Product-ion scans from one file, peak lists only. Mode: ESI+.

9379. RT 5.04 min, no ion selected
603.5000 (100)

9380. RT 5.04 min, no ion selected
601.5000 (100)

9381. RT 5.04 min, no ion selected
599.5000 (100)

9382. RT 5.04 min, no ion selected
184.1000 (100)

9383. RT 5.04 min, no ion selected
597.5000 (100)

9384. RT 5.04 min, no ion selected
577.5000 (100)

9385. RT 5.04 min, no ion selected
575.5000 (100)

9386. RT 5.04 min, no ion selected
346.3000 (100)

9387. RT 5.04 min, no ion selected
184.1000 (100)

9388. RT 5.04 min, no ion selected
184.1000 (100)

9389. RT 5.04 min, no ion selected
551.5000 (100)

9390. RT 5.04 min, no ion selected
549.5000 (100)

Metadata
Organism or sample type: Mus musculus
Acquired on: Agilent 6460 QQQ
Preparation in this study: Liver extracted with 80% methanol; condensates separated by centrifugation; fractions methanol-extracted, reconstituted in 70% acetonitrile, spiked with SPLASH LIPIDOMIX; C18 reversed-phase LC, Agilent 6460 QQQ targeted.
Metabolite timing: added before incubation
Method: standard dilution 1 in 20
Material: liver metabolite extract with MED1 condensates
Fraction: condensate
Extract: no heat step
Treatment: MED1 low-complexity domain with 150 nM RNA
Project: Biomolecular condensates create phospholipid-enriched microenvironments (Part 6)
